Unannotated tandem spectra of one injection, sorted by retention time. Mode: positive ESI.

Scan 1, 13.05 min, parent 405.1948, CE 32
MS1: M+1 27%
405.1953:1413
391.1792:8402
373.1674:9999
355.1595:2213
265.1114:594
247.1028:531
205.1227:543
195.0317:420
183.1046:531
177.0216:485

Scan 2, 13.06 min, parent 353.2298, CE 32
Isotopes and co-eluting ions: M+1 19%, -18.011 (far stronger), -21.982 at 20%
353.2305:9999
320.8872:119
276.9762:119
274.9807:132
197.8242:93
80.9479:115

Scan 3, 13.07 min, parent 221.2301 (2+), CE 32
296.2938:1249
207.0136:1929
203.2237:1855
193.0167:1452
175.0052:7216
163.0056:9999
161.0126:2624
160.9892:2226
144.9962:2927
137.0601:1059
129.1384:4663
118.9806:2196
112.1122:2680
99.0804:2607
90.9766:1343
84.9597:3774
71.0859:1058
57.0703:1731

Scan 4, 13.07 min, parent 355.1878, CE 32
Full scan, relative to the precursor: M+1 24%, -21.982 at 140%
355.1827:9999
341.2357:229
310.5702:261
154.7098:210
54.2057:226

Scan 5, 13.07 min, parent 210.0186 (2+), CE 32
366.8221:5871
183.9128:9305
182.9399:7068
163.9772:9083
157.9881:7215
149.9888:9999
145.9661:7197
143.9720:8611
132.9583:8482
125.9626:8945
102.9478:7175
95.0860:6316
90.9477:8798
90.0317:6076
89.9399:9554
84.9594:6788
81.0696:6352
80.9477:6080

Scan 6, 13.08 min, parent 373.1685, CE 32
217.0120:8918
116.5936:8337
80.9479:9999

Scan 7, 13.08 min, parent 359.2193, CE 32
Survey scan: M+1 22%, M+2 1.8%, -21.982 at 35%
359.4283:79
359.3836:73
359.2195:9999

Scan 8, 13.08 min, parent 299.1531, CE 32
285.1374:9999
267.1276:3171
255.1275:675
237.1161:300

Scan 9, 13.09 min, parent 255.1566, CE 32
255.1566:4672
241.0062:3562
240.9389:2131
226.9896:2727
225.0429:1165
223.1885:1854
222.9944:5112
213.0101:4091
208.9789:3352
196.9587:1863
196.9202:1478
195.0006:2844
190.9696:1077
171.1176:1203
164.9891:2069
157.1026:1050
139.0740:1781
84.9597:9999

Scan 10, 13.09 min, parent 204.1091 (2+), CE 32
206.1074:814
204.1090:1465
197.6029:1455
197.1014:8974
195.1050:1334
190.9979:1166
189.9749:2352
188.5976:2242
188.0961:9999
187.9756:1034
179.0917:1853
175.9603:1965
175.1073:2834
166.1010:992
143.9734:1617
126.0551:917
125.9621:1033
56.9654:846

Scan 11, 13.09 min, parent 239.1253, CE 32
225.0430:9999

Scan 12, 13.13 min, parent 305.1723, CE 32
305.1679:9999
290.9629:492
276.8543:229
273.1082:261
242.9064:258
234.9005:309
232.8859:142
221.8840:178
220.8839:1748
219.8748:513
218.8688:1765
216.8887:209
203.8794:383
202.8741:1011
201.8646:465
84.9371:189
67.9348:374
51.9400:221

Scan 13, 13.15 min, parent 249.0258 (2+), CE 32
227.4510:1630
220.9934:2733
220.9067:9999
217.0117:1416
206.9781:2723
202.9846:4386
202.8965:7504
192.9115:1310
188.9685:6610
184.8857:1702
174.9014:2206
170.9580:4246
156.8898:2081
152.9476:2125
135.0799:2000
99.0801:2836
90.9872:1878
58.9608:1675

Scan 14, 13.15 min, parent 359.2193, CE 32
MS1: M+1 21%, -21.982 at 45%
359.2194:9999
341.2020:74

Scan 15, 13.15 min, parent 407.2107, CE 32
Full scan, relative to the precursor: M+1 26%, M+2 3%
407.2107:597
393.1953:9311
375.1847:9999
357.1740:3247

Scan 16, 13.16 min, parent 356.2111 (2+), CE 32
411.2072:551
407.2073:603
394.1980:1518
393.1951:8734
376.1888:1432
375.1845:9999
319.2272:2871
302.2198:633
301.2169:4655
291.2303:625
283.2083:1420
273.2209:932
205.1224:1311
203.1436:884
187.1121:805
169.1010:645
159.1169:1590
99.0802:740

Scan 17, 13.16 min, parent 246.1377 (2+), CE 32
393.1940:1050
375.1825:1088
246.1360:1966
231.9698:2265
217.9542:4992
213.9592:3164
203.9380:1554
201.9222:2558
199.9437:3803
197.1014:853
188.0964:756
185.9274:1451
183.9124:9999
173.0479:668
168.9244:795
167.9168:622
165.9022:634
99.0801:1650

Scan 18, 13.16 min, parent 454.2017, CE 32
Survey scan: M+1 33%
440.1844:489
422.1752:9999
404.1659:622
394.1990:1189
391.1577:306
390.1483:738
376.1891:767
296.0680:1044
278.0581:663
222.0347:1105
196.9901:321
72.9368:491
71.9292:300
55.9348:1143

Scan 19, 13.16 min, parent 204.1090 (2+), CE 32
204.1094:1513
197.1009:5874
190.9974:2278
189.9761:4520
188.5992:1810
188.0955:9999
187.9763:1563
179.0909:1384
175.9625:4141
175.1080:2697
166.1001:1068
157.9513:1919
148.0847:2141
143.9722:3215
126.0548:1738
125.9624:2381
120.0892:1076
117.0705:1150

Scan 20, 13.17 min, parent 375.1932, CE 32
357.1734:9999
346.8770:1010
343.2444:1693
279.0864:1427
267.0845:1086
261.0752:1034
259.2845:813
190.1785:863
171.0682:989
80.9476:1005
56.9647:1471

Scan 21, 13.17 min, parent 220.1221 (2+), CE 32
206.1055:924
206.0152:1714
205.1224:9999
204.1468:3489
197.6032:2013
197.1011:9150
192.0204:1080
188.5978:1182
188.0962:8839
179.0917:1300
175.1074:2264
175.0077:1362
174.0131:1571
163.0063:1211
161.0139:944
145.9678:853
99.0805:916
84.9600:1050

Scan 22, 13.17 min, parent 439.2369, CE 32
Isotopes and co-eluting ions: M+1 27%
411.2078:928
407.2091:1555
393.1950:9999
381.2032:1517
375.1841:8100
375.0751:312
357.1752:1948

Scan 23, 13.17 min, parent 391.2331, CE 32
377.2170:9999
375.1813:362
373.1472:356
359.2092:2404
295.1016:455
277.0960:1143
167.0352:551
149.0236:4908
71.0856:471

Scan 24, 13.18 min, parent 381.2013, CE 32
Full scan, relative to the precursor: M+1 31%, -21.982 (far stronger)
381.2014:9999
349.1749:163
341.9901:116
226.9970:119
80.9481:177

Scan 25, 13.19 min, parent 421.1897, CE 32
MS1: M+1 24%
393.1938:5102
389.1545:4729
375.1877:9999
261.7887:3666
80.9479:8513

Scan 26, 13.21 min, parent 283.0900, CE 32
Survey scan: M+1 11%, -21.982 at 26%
269.8942:2791
265.1771:4262
256.8896:1755
251.1721:9999
206.0917:6284
174.1011:7619
173.0939:2995
159.0130:1892
149.0963:2563
84.9595:7467
81.0706:2393
80.9479:1897
66.0074:5962

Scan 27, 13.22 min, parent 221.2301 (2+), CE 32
207.0123:2115
206.1260:1110
203.2236:1876
193.0156:1147
179.0234:1016
175.0056:7983
172.9906:1150
163.0069:9999
161.0125:2507
160.9892:2663
144.9953:2276
129.1391:4628
118.9801:2253
112.1119:1935
99.0801:2018
95.0845:1421
90.9767:1261
84.9592:3537

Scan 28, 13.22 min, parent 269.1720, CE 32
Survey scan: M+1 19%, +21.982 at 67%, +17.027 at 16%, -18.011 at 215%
255.9680:2888
254.1068:3276
251.0826:2009
240.9119:4238
237.1478:2741
229.8127:1756
228.9469:3247
222.8992:6181
210.9345:9999
204.8863:2048
193.0544:3264
175.0454:5717
173.0501:5766
168.9281:1875
84.9600:7768
80.9477:3845
74.9307:1820
56.9652:1719

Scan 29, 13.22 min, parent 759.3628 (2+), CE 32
1198.5461:760
1009.9171:776
859.9271:753
757.8606:2993
599.8921:2566
598.8913:9999
596.8966:1948
584.9014:1122
453.9257:966
440.9178:1025
439.9150:4294
435.9341:880
423.8860:798
405.8754:1254
307.8063:903
283.6288:716
111.2810:693

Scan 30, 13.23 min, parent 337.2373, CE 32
322.9163:2622
319.2280:2452
308.9709:3137
308.8996:2710
301.2185:3044
290.9630:2885
258.8619:1857
253.0717:1183
248.8777:1455
230.8690:1361
220.8857:5336
219.8716:1695
218.8680:9999
208.8835:3254
205.1227:1371
202.8753:5205
190.8731:1887
139.0753:1466

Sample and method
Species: Homo sapiens
Instrument: Thermo Q Exactive HF-X Orbitrap
Birth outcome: Not-live birth
Material: seminal plasma
Clinical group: low semen quality
Sample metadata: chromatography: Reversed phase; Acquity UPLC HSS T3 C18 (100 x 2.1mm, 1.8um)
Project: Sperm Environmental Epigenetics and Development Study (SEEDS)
